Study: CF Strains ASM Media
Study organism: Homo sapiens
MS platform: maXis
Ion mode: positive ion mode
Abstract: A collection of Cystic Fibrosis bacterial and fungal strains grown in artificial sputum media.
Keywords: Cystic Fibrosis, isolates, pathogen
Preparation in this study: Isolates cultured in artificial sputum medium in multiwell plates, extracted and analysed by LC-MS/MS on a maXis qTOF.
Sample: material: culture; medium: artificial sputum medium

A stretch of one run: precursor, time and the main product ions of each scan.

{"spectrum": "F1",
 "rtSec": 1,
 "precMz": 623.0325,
 "masses": [247.9371,250.9163,266.9301,274.9381,287.9499,291.9431,329.9597,333.9562,351.9581,353.9604,354.0542,354.9438,371.9706,393.9748,411.9837,413.9774,415.9756,427.5070,455.9873,475.9980,477.9922,478.9956,496.0038,540.0090,541.0074,558.0183,559.0235,623.0338],
 "heights": [10,13,9,10,11,12,10,11,16,10,9,8,13,17,10,26,15,9,27,23,39,13,9,98,18,32,12,100]}

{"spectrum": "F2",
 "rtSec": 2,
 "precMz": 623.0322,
 "masses": [146.0015,188.0098,247.9383,269.9362,289.0015,290.9274,292.9218,311.0093,331.9533,353.9548,354.9402,373.9647,386.2485,393.9745,395.9655,413.9752,415.9766,455.9898,457.9796,475.9934,477.9907,478.9980,540.0047,541.0081,558.0183,559.0120,592.2623,623.0314],
 "heights": [12,9,9,12,10,11,12,13,10,12,10,9,11,21,13,21,10,16,14,23,27,12,72,17,34,22,9,100]}

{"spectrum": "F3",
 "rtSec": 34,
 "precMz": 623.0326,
 "masses": [90.0596,95.0041,112.0517,125.9911,236.9808,269.9346,274.9356,287.0384,329.9635,351.9590,353.9547,393.9706,395.9616,413.9786,415.9703,455.9910,456.9874,475.9926,477.9908,478.9930,494.0072,499.2697,537.8853,540.0087,540.8168,541.0079,558.0169,623.0316],
 "heights": [7,8,10,11,9,7,14,8,8,13,8,20,9,11,14,26,11,30,40,13,8,8,8,100,7,16,17,78]}

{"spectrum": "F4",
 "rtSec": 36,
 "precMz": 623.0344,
 "masses": [112.0525,120.9989,274.9347,289.9441,290.9297,300.0236,332.9503,333.9523,351.9639,353.9613,354.9563,369.6862,371.9745,393.9705,394.9706,413.9799,415.9723,455.9843,457.0002,457.9821,475.9955,476.9925,477.9942,540.0089,541.0113,558.0175,602.0385,623.0334],
 "heights": [6,6,8,8,11,6,6,8,7,7,8,9,10,19,6,10,7,22,6,12,22,6,29,100,12,22,7,71]}

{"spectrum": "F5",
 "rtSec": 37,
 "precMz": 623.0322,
 "masses": [125.9918,136.0625,177.0429,216.0876,245.9385,247.9965,248.9836,269.9432,270.0009,289.9406,290.9298,311.9440,331.9530,351.9611,391.9846,393.9688,411.9861,413.9741,415.9705,455.9906,457.9782,458.9906,475.9964,477.9881,540.0077,558.0133,602.0386,623.0323],
 "heights": [15,17,11,17,13,15,12,16,15,14,14,13,16,24,15,35,14,29,24,28,17,14,24,63,80,59,14,100]}

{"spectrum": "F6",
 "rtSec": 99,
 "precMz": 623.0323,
 "masses": [186.9671,207.9794,248.9791,289.9460,308.9616,311.0546,311.9450,331.9570,349.9589,351.9609,353.9554,369.9745,393.9735,413.9726,415.9737,416.9734,435.9781,455.9892,475.9940,477.9924,478.9875,494.0108,540.0043,541.0074,558.0213,559.0223,620.9844,623.0308],
 "heights": [7,9,12,10,7,7,10,14,10,10,8,7,25,20,16,9,10,8,16,26,9,9,88,26,27,7,9,100]}

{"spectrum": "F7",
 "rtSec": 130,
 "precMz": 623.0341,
 "masses": [125.9932,159.9209,249.8438,289.9439,290.9288,331.9514,349.9581,351.9710,391.9721,393.9731,395.9640,413.9843,414.9720,415.9742,416.9757,452.3118,455.9871,458.0094,475.9982,476.8997,477.9909,478.8943,494.0034,538.0098,540.0074,541.0074,558.0154,623.0300],
 "heights": [7,9,8,21,12,10,10,7,9,19,23,11,14,11,12,9,22,7,11,7,21,8,7,11,74,30,43,100]}

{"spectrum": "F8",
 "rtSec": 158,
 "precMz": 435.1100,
 "masses": [104.0812,112.0515,126.0691,127.0522,129.1048,136.0628,141.1406,152.0555,152.0709,155.0787,157.1078,161.0616,183.0790,189.0906,193.0943,211.0965,216.0911,226.1190,239.0959,271.1066,306.1242,332.0653,344.9311,371.2046,396.9953,397.8791,401.0256,411.1682],
 "heights": [11,19,14,18,13,100,11,9,15,10,15,11,13,11,10,15,27,12,13,9,12,10,10,9,9,9,14,12]}

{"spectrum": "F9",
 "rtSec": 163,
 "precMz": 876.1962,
 "masses": [127.0508,134.0665,137.0707,152.0576,153.0600,161.0604,162.0622,163.0710,199.9999,207.0775,216.0921,225.0263,225.0904,232.0833,233.0851,241.0031,277.0500,305.0545,306.0634,323.0641,324.0806,332.0806,393.9594,402.1292,427.0715,554.1473,592.1123,677.0243],
 "heights": [8,9,8,100,10,35,8,7,8,24,7,8,9,12,12,7,15,22,7,8,7,8,7,9,7,7,8,10]}

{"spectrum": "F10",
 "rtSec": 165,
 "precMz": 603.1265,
 "masses": [112.0543,137.0845,149.9601,152.0582,153.0602,186.0820,198.0842,198.1653,216.0815,279.0484,343.0099,345.1670,356.3241,357.1425,376.9288,376.9867,385.0808,398.1523,443.2424,474.1811,511.2702,523.2597,528.0953,529.2197,545.7268,567.3964,580.8326,597.2645],
 "heights": [14,11,14,100,15,15,12,12,14,15,12,13,11,16,11,11,11,11,14,11,12,11,11,11,16,11,11,11]}

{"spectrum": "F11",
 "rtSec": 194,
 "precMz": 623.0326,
 "masses": [99.0591,139.0491,202.9825,216.1502,268.9901,298.2185,299.1599,311.9476,351.9629,393.9737,401.1733,413.9842,414.9674,415.9810,443.0926,455.9873,457.9839,475.9897,476.9912,477.9871,478.0572,494.0024,495.7845,540.0063,541.0107,558.0217,559.0184,623.0339],
 "heights": [10,10,12,10,11,13,17,11,12,16,10,11,10,18,11,13,14,14,10,56,10,10,13,100,13,30,11,94]}

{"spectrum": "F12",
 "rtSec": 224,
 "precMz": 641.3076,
 "masses": [116.0710,120.0843,133.0627,141.8974,173.0915,201.1259,205.1002,207.1497,212.1405,252.1364,255.1249,256.1238,304.1610,332.6959,334.1878,345.1563,364.9919,401.2486,419.2408,438.1989,455.2269,461.2931,496.1957,499.1936,534.7817,580.2392,598.1885,632.2953],
 "heights": [54,54,47,54,52,59,55,70,50,47,67,57,54,46,47,57,46,62,53,58,100,50,46,50,46,46,54,53]}

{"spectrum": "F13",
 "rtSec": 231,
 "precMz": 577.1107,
 "masses": [84.0821,92.0303,121.0645,174.0564,186.1339,199.0678,223.1044,226.9870,270.1488,271.0710,305.1584,334.1737,384.1850,411.0260,412.0339,429.0345,429.0973,430.0359,431.0393,437.2083,450.1335,453.0651,485.0629,503.0690,522.3428,536.2545,574.2557,574.3081],
 "heights": [10,10,12,12,12,10,11,12,10,11,14,11,11,41,10,100,11,15,10,10,13,10,35,15,11,11,11,10]}

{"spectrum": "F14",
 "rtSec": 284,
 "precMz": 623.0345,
 "masses": [88.8995,168.0022,229.9268,243.9412,269.9405,287.9893,291.9565,315.8985,331.9530,353.9542,354.9487,391.9715,393.9759,415.9756,455.9889,475.9950,477.9883,479.0026,487.1568,495.9953,520.0155,540.0074,540.0753,541.0095,558.0204,559.0132,605.0209,623.0317],
 "heights": [9,11,9,11,11,11,15,10,20,12,9,13,20,19,23,53,35,11,10,12,10,100,12,20,36,10,10,79]}

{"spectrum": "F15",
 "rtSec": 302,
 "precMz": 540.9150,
 "masses": [98.9721,153.0003,181.0673,202.9522,209.0620,210.0682,211.0764,241.0557,299.1103,324.9427,352.9499,353.9482,354.9478,355.9486,356.8727,363.0712,371.0325,379.0341,380.0417,381.0309,382.0362,442.9251,443.0088,444.9242,446.9234,459.9533,538.9092,540.9166],
 "heights": [11,21,15,41,16,43,15,11,12,12,63,19,100,12,12,14,11,99,23,89,27,16,12,30,12,12,22,67]}

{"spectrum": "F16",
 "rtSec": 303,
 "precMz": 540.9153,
 "masses": [121.0293,153.0026,181.0643,182.0717,200.9550,202.9537,203.9523,210.0697,226.0619,274.0287,299.1006,352.9505,353.9504,354.9464,355.9508,356.9508,379.0348,380.0366,381.0325,382.0356,444.9294,446.9251,447.9431,457.9476,459.9515,460.9492,538.9168,540.9155],
 "heights": [7,33,8,5,19,9,5,49,5,4,6,57,20,100,10,4,85,30,82,15,6,5,5,6,4,6,18,46]}

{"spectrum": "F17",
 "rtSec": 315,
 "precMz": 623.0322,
 "masses": [151.0090,204.9869,239.0169,245.9387,267.9413,275.0619,301.3506,331.9589,353.9546,370.9598,393.9674,411.9752,415.9810,457.9757,458.0053,475.9913,477.0042,477.9901,519.9874,540.0056,541.0076,558.0144,558.0614,560.6984,561.0091,613.2473,618.7533,623.0320],
 "heights": [10,9,9,10,9,8,8,17,9,10,14,9,14,14,9,30,9,29,8,62,13,26,12,9,10,8,9,100]}

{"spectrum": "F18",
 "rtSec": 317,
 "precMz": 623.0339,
 "masses": [117.8751,140.9615,243.9348,269.9376,287.9554,301.2819,311.9571,351.9632,352.9489,353.9601,355.1629,393.9692,395.9669,413.9731,415.9722,455.9882,457.9785,458.0050,458.9764,475.9987,477.9907,540.0078,541.0049,548.3773,558.0208,558.0709,584.8031,623.0338],
 "heights": [10,9,12,10,10,10,9,18,12,13,9,12,9,14,13,28,19,11,9,27,48,87,26,9,31,12,10,100]}

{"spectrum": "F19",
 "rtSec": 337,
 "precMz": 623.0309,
 "masses": [117.0539,125.9953,129.9417,165.0083,182.9794,187.9632,210.9202,246.9209,247.0018,261.1448,269.9395,289.9399,310.9354,371.9637,393.9761,413.9763,415.9745,438.9757,455.9928,457.9854,475.9982,477.9886,540.0094,558.0173,559.0247,621.4164,621.4905,623.0361],
 "heights": [12,12,12,11,14,12,12,15,12,12,12,17,11,12,18,17,13,11,17,14,30,44,99,40,18,62,17,100]}

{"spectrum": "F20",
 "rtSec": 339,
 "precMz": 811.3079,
 "masses": [149.0124,169.0184,184.0728,193.0942,202.9001,267.1281,285.0040,310.2279,329.1881,377.2263,398.2359,409.1624,415.0994,425.1354,425.7208,426.1458,427.1361,451.0104,474.7357,523.3238,528.6898,577.5082,582.9860,583.2212,605.0191,618.9849,629.3146,643.9952],
 "heights": [8,11,11,11,10,11,9,8,10,11,8,11,8,100,10,34,20,9,10,8,10,8,11,9,12,7,7,13]}

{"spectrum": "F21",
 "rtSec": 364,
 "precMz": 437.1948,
 "masses": [143.0934,145.0547,147.1210,149.8631,161.1324,168.9437,170.9650,174.9781,181.1611,195.0967,204.0942,223.0805,232.9767,252.1587,256.8840,268.2733,270.9923,271.8896,303.1198,303.1580,307.8694,312.9124,312.9441,322.0718,365.2391,419.2371,435.3024,437.1938],
 "heights": [7,9,7,7,10,7,8,7,7,7,7,10,7,7,7,8,7,7,12,9,7,10,7,7,9,8,7,100]}

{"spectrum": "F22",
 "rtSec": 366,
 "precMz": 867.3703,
 "masses": [110.0747,198.0872,437.1935,438.1971,448.6653,452.6712,453.1681,453.2699,453.9748,454.1712,455.1673],
 "heights": [4,4,6,4,4,6,100,5,4,35,24]}

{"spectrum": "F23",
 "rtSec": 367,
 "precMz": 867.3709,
 "masses": [164.9292,165.0977,245.9626,415.2086,437.1327,437.1891,453.1682,453.2886,454.1725,454.2217,455.1674,456.1923,633.5752],
 "heights": [4,5,4,11,5,6,100,4,33,5,18,6,4]}

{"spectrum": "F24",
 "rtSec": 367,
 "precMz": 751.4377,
 "masses": [119.0886,131.1091,176.0417,183.0951,226.1099,249.1497,290.1954,315.1241,337.2346,350.1560,354.2746,359.2458,373.1410,376.1806,400.8144,416.2016,437.1935,437.2565,438.1982,439.1935,453.7415,456.1668,459.1776,490.1697,570.2839,606.5503,624.9238,653.0056],
 "heights": [8,7,7,8,5,8,6,5,14,6,6,8,6,7,5,6,100,6,40,7,5,6,5,8,6,6,6,6]}

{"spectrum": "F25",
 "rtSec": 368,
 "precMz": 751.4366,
 "masses": [119.0886,169.0960,199.1854,200.9539,218.9107,227.0645,237.1518,242.9883,247.0738,249.0902,264.1087,268.8463,273.0476,330.1626,337.2423,339.2104,378.0453,382.2310,388.2003,424.2251,434.3154,437.1943,438.1949,438.2403,474.1685,551.0806,592.6152,615.2616],
 "heights": [8,8,8,7,7,8,8,10,10,9,7,8,9,7,16,7,9,9,9,8,7,100,43,8,7,7,7,9]}

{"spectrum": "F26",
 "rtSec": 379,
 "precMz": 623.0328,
 "masses": [115.0923,125.9888,163.0177,189.2356,199.1490,246.9849,274.9398,289.9486,290.0061,322.1680,331.9525,333.9508,351.9561,393.9702,409.2882,415.9783,445.1009,455.9939,456.0442,457.9850,466.8388,475.9993,477.9879,540.0090,541.0054,558.0226,621.4211,623.0325],
 "heights": [15,11,11,16,11,14,12,16,11,14,18,22,16,34,11,31,11,27,12,14,11,41,42,79,17,52,14,100]}

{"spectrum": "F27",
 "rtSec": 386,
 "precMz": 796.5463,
 "masses": [80.9510,164.9906,217.0911,225.0771,298.1943,312.9510,313.3555,337.1087,339.2472,363.1676,377.2768,409.1837,420.1899,441.7628,445.1786,447.0974,459.0716,471.1221,551.0763,611.2648,634.4818,657.0509,722.6183,729.0502,730.4680,731.9461,737.3286,796.5471],
 "heights": [24,10,18,11,10,11,11,16,9,11,14,10,13,10,12,15,13,10,13,10,11,12,16,11,14,10,13,100]}

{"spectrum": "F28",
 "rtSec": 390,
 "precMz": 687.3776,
 "masses": [101.0975,133.0879,146.9812,218.0471,271.1331,309.1613,321.1414,323.1578,325.3300,335.1559,335.2566,336.1512,353.1647,354.1692,369.2925,391.0927,408.3359,408.3801,409.1925,410.1938,410.2502,411.1955,413.1839,431.8835,478.3250,504.1451,506.2675,595.3258],
 "heights": [7,5,5,6,6,6,5,11,5,27,5,6,20,6,6,5,5,5,100,22,5,20,5,5,5,7,5,7]}

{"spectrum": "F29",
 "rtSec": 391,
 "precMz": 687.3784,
 "masses": [86.9571,127.0599,219.2111,266.7713,301.1766,317.1389,335.1534,335.2065,336.1639,337.1689,339.2548,344.8872,353.1655,354.1693,357.1546,371.1597,407.9384,409.1906,410.1983,411.1987,436.2030,595.3335,615.4302],
 "heights": [5,5,4,5,5,10,13,9,5,4,5,5,25,6,5,5,5,100,17,5,4,4,5]}

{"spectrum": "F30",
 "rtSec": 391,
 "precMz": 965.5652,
 "masses": [270.1553,280.1292,315.1565,409.1027,409.1913,409.2805,410.1927,411.2012,412.4919,413.1890,419.2413,501.2883,541.2144,595.3323,596.3459,597.1638,652.3517,658.1015,683.3573,687.3175,687.3729,688.3801,797.3829,838.9321,962.4588],
 "heights": [5,5,4,4,100,5,18,13,5,5,5,5,5,8,4,4,4,6,4,6,11,4,5,4,5]}

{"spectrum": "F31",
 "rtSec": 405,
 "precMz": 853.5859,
 "masses": [115.0774,129.1003,157.1228,167.0936,175.1332,208.0004,217.1409,234.1706,300.2885,337.2766,349.2512,463.1952,467.1095,482.2237,524.2705,524.9580,525.1675,536.3738,572.9366,576.5096,590.5222,670.6489,715.0345,759.0338,778.9996,831.7728,835.0209,853.5880],
 "heights": [11,13,10,9,14,10,10,9,8,10,10,8,10,10,9,8,9,10,9,9,9,12,10,12,10,10,10,100]}

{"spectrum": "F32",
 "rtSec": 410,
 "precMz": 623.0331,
 "masses": [81.0423,125.9917,138.0990,218.9344,247.2366,281.1682,285.9549,298.1396,326.9957,330.9581,331.9484,333.9519,395.9693,412.0760,457.9737,476.0002,477.9946,484.4089,517.3164,522.2200,540.0089,541.0137,558.0152,558.0759,566.4745,620.0360,620.1138,623.0355],
 "heights": [11,11,14,11,11,11,13,11,12,11,13,10,21,12,23,22,44,11,12,11,91,12,50,14,14,11,11,100]}

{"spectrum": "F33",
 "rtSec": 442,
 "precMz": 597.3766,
 "masses": [68.0500,136.8684,141.0534,161.0971,167.0346,169.0445,184.0703,196.9754,221.0869,227.1097,228.1354,242.1062,242.2810,261.1646,281.1015,296.3369,301.1454,302.1931,303.2238,306.1001,315.1952,317.0437,319.1354,319.2261,320.2290,323.3609,401.9899,595.3831],
 "heights": [5,4,6,5,5,5,4,5,5,6,4,5,7,5,5,5,22,5,6,6,5,5,5,100,17,5,5,24]}

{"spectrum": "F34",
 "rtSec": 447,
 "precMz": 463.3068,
 "masses": [84.0930,104.1097,129.0665,151.1312,153.0728,165.1618,188.1544,195.0634,212.9840,215.0983,220.0978,241.1607,243.1435,257.1422,282.1757,308.0753,315.2058,332.3193,337.1658,345.2453,361.2838,372.9995,383.3944,385.2142,424.1683,460.2610,461.2808,463.3066],
 "heights": [11,10,10,12,10,10,11,9,14,10,12,11,10,10,14,12,10,12,14,11,10,10,10,10,11,19,11,100]}

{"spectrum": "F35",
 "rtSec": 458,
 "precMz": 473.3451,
 "masses": [84.0492,95.0874,107.0879,133.0787,133.1085,137.0591,139.0796,142.0846,143.0935,160.0920,185.0831,190.1666,203.0222,218.1587,236.1735,264.2738,282.1490,289.2316,323.9940,324.2338,329.2030,337.1855,343.2226,345.3229,361.2271,454.4582,471.3083,473.3465],
 "heights": [10,10,12,7,8,8,10,10,8,10,7,7,8,7,9,9,9,8,7,8,8,9,9,9,8,8,8,100]}

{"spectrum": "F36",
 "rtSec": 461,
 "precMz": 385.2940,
 "masses": [89.1020,109.1051,119.9886,145.0525,152.0638,153.0705,155.1062,158.1212,164.9295,179.9699,203.1101,220.0655,233.0392,251.9727,253.0783,264.2708,274.9434,282.1859,327.0871,328.0716,366.3419,380.2251,382.9705,383.2272,385.2940],
 "heights": [6,10,11,9,6,9,7,9,5,9,6,11,6,9,9,7,8,12,15,6,8,11,5,8,100]}

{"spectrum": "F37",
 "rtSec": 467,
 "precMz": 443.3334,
 "masses": [105.0815,105.9779,108.9556,121.1017,136.0719,136.1252,142.9479,149.0951,162.0801,164.9320,165.0943,178.0947,182.0827,185.0840,192.1124,194.1273,209.1604,252.1840,283.2659,308.6687,329.0443,335.1591,340.3271,341.3234,368.4144,372.2820,437.2082,443.3339],
 "heights": [9,12,10,13,11,10,11,9,12,10,19,11,9,14,12,13,10,9,10,13,9,12,16,26,10,12,11,100]}

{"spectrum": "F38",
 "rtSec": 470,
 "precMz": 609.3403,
 "masses": [69.9206,80.9492,95.0873,107.9680,111.1179,138.0452,153.0530,163.1522,184.0753,234.9926,261.9263,262.1033,263.1696,307.1128,313.2816,321.2394,345.1933,380.1858,384.2548,385.3466,438.2351,468.3733,469.3805,475.2862,505.1941,518.2207,591.3773,609.3381],
 "heights": [11,13,22,9,9,11,11,11,40,11,12,9,9,10,10,9,10,11,11,10,11,11,10,11,10,11,11,100]}

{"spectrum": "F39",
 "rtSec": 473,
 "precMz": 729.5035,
 "masses": [184.0744,221.2288,257.1581,264.9821,283.2721,290.9583,294.1885,307.1828,320.2302,326.9203,359.1673,362.4334,374.2599,376.2478,376.3188,377.2513,378.2615,431.4953,492.3074,543.4899,547.3359,549.3515,589.5257,633.5789,666.3373,666.4753,726.3826,726.5642],
 "heights": [23,8,7,9,8,9,8,8,9,7,8,8,7,100,10,37,10,9,7,16,7,7,7,8,8,8,7,11]}

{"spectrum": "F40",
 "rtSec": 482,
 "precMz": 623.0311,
 "masses": [115.0815,123.0099,134.1746,184.0836,269.9356,290.9341,291.9352,308.9337,318.9397,331.9545,353.9500,377.2282,393.9907,394.9798,413.9724,415.9724,455.9901,476.0013,477.9885,483.3970,540.0076,541.0127,558.0192,561.5216,620.6972,620.9894,621.4898,623.0330],
 "heights": [14,14,11,13,12,11,19,17,12,14,13,19,12,12,17,21,17,22,34,14,59,12,22,12,13,12,13,100]}

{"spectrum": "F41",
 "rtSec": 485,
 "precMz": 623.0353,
 "masses": [88.9313,184.0921,208.9708,266.9630,268.9837,270.9827,272.0013,274.9269,282.2761,286.9409,289.9455,306.2499,311.2577,351.9632,356.8205,393.9729,411.8343,413.9746,415.9774,416.9491,455.9810,476.0104,477.9913,540.0094,541.0060,558.0131,621.3972,623.0327],
 "heights": [16,15,17,14,14,14,15,14,17,14,22,15,27,15,14,26,15,19,22,14,14,17,64,61,18,62,20,100]}

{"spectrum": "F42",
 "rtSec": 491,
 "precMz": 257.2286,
 "masses": [91.0527,107.0851,115.0562,117.0696,118.0672,119.0737,119.0889,130.0622,131.0889,133.0536,133.1040,146.0612,147.0710,161.0493,161.1326,162.0524,173.0770,174.0565,175.0634,175.1439,176.0685,187.0617,187.1487,188.0756,201.8684,202.0916,225.9730,232.1342],
 "heights": [8,22,8,10,10,7,10,23,20,10,8,44,38,8,11,7,7,7,100,8,8,14,13,36,10,10,7,6]}

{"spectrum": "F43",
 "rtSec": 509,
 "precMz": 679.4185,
 "masses": [97.0983,109.0998,125.0000,179.0455,184.0766,265.1662,267.1195,267.1607,268.1559,269.1268,323.1888,324.1830,370.7681,380.2710,420.2499,434.1935,435.1992,439.2074,472.2345,527.7351,536.5209,538.3761,539.3809,551.3234,551.3636,552.3358,607.3939,679.4169],
 "heights": [3,3,3,3,4,3,4,3,3,4,3,5,3,3,3,5,3,4,4,3,3,3,3,6,3,3,9,100]}

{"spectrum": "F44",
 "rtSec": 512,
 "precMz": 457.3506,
 "masses": [95.0466,98.9899,106.0700,129.0710,137.0963,170.9988,181.0915,184.0784,187.1141,230.1604,232.1370,235.1664,236.1551,237.1091,238.8387,253.1034,265.2635,279.2415,295.2291,313.2768,338.1790,369.2350,385.4482,404.6885,453.8734,455.0896,455.3398,457.3512],
 "heights": [7,5,7,6,5,6,5,5,5,5,4,5,6,5,5,7,5,6,4,5,7,5,4,4,5,4,4,100]}

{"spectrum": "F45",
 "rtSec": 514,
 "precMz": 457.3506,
 "masses": [127.0329,134.8617,135.1181,149.0998,155.0119,162.0723,167.1115,169.0521,170.0953,174.0641,175.0200,184.0729,196.0752,210.1042,214.0906,215.1390,233.1374,239.1643,243.1898,248.1375,249.2189,314.2851,369.2272,379.3065,397.2410,438.3367,439.2386,457.3503],
 "heights": [11,13,11,17,9,11,12,13,9,12,11,15,9,13,12,12,12,14,8,10,11,17,15,15,10,11,9,100]}

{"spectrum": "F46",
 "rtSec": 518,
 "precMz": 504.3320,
 "masses": [119.0825,123.0875,151.0719,155.0138,162.0677,165.0968,166.0907,181.1252,198.0793,198.1017,208.1329,220.1335,230.1549,236.1357,249.1461,253.1473,277.1731,287.1297,311.1608,313.1768,333.1901,389.2517,392.2066,393.2099,444.3111,447.2161,502.3265,504.3297],
 "heights": [10,10,10,10,10,17,12,25,10,11,12,10,11,19,10,17,10,10,13,10,13,10,22,12,17,11,10,100]}

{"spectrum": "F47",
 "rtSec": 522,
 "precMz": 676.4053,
 "masses": [87.0442,97.0317,184.0737,219.2228,229.1453,249.1163,260.1630,262.1807,264.2641,267.2292,270.1422,288.1649,309.2172,362.2296,379.2990,393.0803,415.1687,430.2119,437.1832,495.2654,551.3491,556.3687,578.5292,616.3862,617.3904,621.9566,663.4611,676.4016],
 "heights": [14,12,14,11,14,12,11,12,11,12,11,13,12,13,13,11,12,11,11,26,15,14,13,23,12,11,11,100]}

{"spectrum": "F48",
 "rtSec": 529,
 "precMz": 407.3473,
 "masses": [93.0710,125.0032,126.0068,148.8719,149.0563,153.0975,157.0856,162.0852,184.0731,203.1016,204.1114,209.1391,224.1270,236.1767,237.0940,237.1461,238.1850,248.1364,262.2484,264.2723,265.2702,273.9258,292.3027,303.2897,309.2279,310.3055,333.3167,407.3427],
 "heights": [11,9,21,14,12,9,11,10,92,12,10,9,10,16,14,9,12,11,19,30,45,10,22,11,12,10,10,100]}

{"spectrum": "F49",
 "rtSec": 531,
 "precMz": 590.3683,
 "masses": [95.0855,164.0984,165.1287,194.1291,205.0213,207.1419,221.0841,225.9132,233.1212,234.1515,244.1413,260.1259,280.1583,281.1427,282.1421,282.2828,302.1381,313.1097,322.1577,362.1990,416.1944,478.2427,529.3264,530.3516,587.4193,588.3492,588.4077,590.3668],
 "heights": [13,14,15,14,13,17,13,17,13,15,26,23,14,17,25,15,14,15,13,14,19,14,14,40,37,26,28,100]}

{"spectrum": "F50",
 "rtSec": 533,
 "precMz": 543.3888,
 "masses": [69.8875,138.1389,193.1417,195.1038,213.1236,225.0730,229.0764,242.2829,256.2690,257.2700,258.2641,264.1296,282.1394,284.2957,285.3035,302.3076,312.2979,325.1476,343.1989,351.2403,368.2165,380.3223,399.3763,402.9795,434.2592,522.5225,523.5504,543.3870],
 "heights": [10,8,8,9,10,9,8,10,15,10,9,10,10,17,8,9,9,8,8,12,8,11,8,8,9,9,10,100]}

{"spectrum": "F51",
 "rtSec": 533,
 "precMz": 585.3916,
 "masses": [163.1551,184.8698,188.1383,202.1200,205.1695,232.1472,237.1079,249.1850,260.1252,263.1260,263.1476,271.1806,273.1930,281.1377,281.1860,292.1298,317.1849,332.1858,335.1987,336.2037,356.2428,409.1162,421.2596,422.2661,424.3860,521.3036,525.3544,585.3891],
 "heights": [15,14,14,19,14,14,16,14,21,19,18,15,15,62,14,16,26,15,29,18,17,14,100,26,14,18,15,35]}
